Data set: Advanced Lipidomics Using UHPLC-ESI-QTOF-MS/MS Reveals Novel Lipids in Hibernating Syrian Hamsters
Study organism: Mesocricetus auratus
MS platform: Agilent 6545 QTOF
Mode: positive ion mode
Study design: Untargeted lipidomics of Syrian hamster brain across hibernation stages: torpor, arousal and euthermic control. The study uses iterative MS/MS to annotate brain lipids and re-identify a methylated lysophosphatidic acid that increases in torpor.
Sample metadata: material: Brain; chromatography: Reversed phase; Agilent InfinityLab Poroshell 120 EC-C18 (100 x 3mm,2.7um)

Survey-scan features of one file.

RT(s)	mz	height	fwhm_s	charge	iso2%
35	644.493	3.2e2	6	-	-
37	176.138	4.6e2	4	-	-
37	101.107	3.8e2	6	-	-
38	126.110	4.5e2	4	-	-
39	208.133	3.7e2	8	-	-
39	162.112	3.6e2	5	-	-
39	409.320	7.2e2	3	-	-
39	395.304	6.8e2	3	-	-
39	443.305	5.8e2	2	-	-
39	429.289	5.7e2	4	-	-
39	851.761	4.9e2	2	-	-
42	262.093	1.9e3	3	-	-
42	281.089	1.6e3	3	-	-
42	290.124	1.5e3	3	-	-
42	240.086	1.0e3	3	-	-
42	325.113	7.2e2	8	-	-
43	182.082	1.6e3	5	-	-
43	405.187	1.2e3	7	-	-
43	387.177	1.1e3	7	-	-
43	254.138	6.8e2	10	-	-
43	100.075	6.5e2	5	-	-
45	140.069	1.3e3	7	-	-
46	152.023	1.8e3	4	-	-
46	277.105	1.4e3	8	-	-
46	344.229	1.3e3	10	-	-
46	231.939	1.1e3	6	-	-
46	556.443	9.2e2	10	-	-
46	491.301	3.1e2	8	-	-
47	300.203	5.3e2	16	-	-
48	166.087	1.8e3	5	-	-
48	445.163	9.2e2	8	-	-
48	298.994	6.5e2	15	-	-
48	192.124	5.6e2	8	-	-
48	441.189	5.4e2	15	-	-
48	336.950	5.1e2	6	-	-
48	160.902	4.5e2	16	-	-
50	309.157	1.7e3	8	-	-
50	367.211	1.6e3	7	-	-
50	405.168	1.3e3	11	-	-
50	383.242	1.3e3	8	-	-
50	230.176	1.1e3	7	-	-
50	242.175	1.1e3	5	-	-
50	421.162	1.1e3	9	-	-
50	429.169	9.1e2	5	-	-
50	365.196	8.7e2	12	-	-
50	439.173	7.7e2	8	-	-
50	425.193	7.3e2	9	-	-
50	463.173	6.5e2	6	-	-
50	339.193	6.1e2	26	-	-
50	477.189	5.9e2	7	-	-
50	386.255	5.7e2	9	-	-
50	357.204	5.7e2	14	-	-
50	279.146	5.4e2	6	-	-
50	264.159	5.1e2	8	-	-
50	459.180	4.6e2	8	-	-
50	582.268	3.6e2	6	-	-
51	245.150	1.8e3	5	-	-
51	423.179	1.4e3	7	-	-
51	353.229	1.4e3	11	-	-
51	178.108	1.2e3	14	-	-
51	377.230	7.6e2	11	-	-
51	393.205	6.8e2	9	-	-
51	479.203	6.4e2	8	-	-
51	459.271	5.9e2	7	-	-
51	383.183	5.8e2	11	-	-
51	548.262	4.8e2	9	-	-
51	320.975	4.4e2	19	-	-
51	453.295	4.3e2	11	-	-
51	228.176	3.9e2	9	-	-
51	339.123	3.8e2	5	-	-
51	208.134	3.0e2	5	-	-
52	156.138	1.8e3	283	-	-
52	407.183	1.5e3	9	1	-
52	375.210	1.3e3	8	-	-
52	278.175	1.2e3	4	-	-
52	259.166	1.0e3	9	-	-
52	389.173	9.8e2	11	-	-
52	443.275	9.2e2	11	-	-
52	222.029	8.7e2	12	-	-
52	155.106	8.5e2	7	-	-
52	441.259	8.4e2	11	-	-
52	455.204	8.4e2	7	-	-
52	359.219	8.1e2	11	-	-
52	329.208	7.4e2	7	-	-
52	550.278	6.8e2	11	-	-
52	451.279	6.4e2	11	-	-
52	189.134	6.3e2	17	-	-
52	431.183	6.2e2	9	-	-
52	283.020	5.9e2	42	-	-
52	369.133	5.8e2	5	-	-
52	481.219	5.1e2	7	-	-
52	221.117	5.0e2	9	-	-
52	336.223	4.9e2	9	-	-
52	497.286	4.8e2	7	-	-
52	256.191	4.6e2	12	-	-
52	151.113	4.5e2	11	-	-
52	373.194	4.5e2	8	-	-
52	251.163	3.7e2	9	-	-
52	236.164	3.1e2	5	-	-
54	391.189	1.8e3	9	-	-
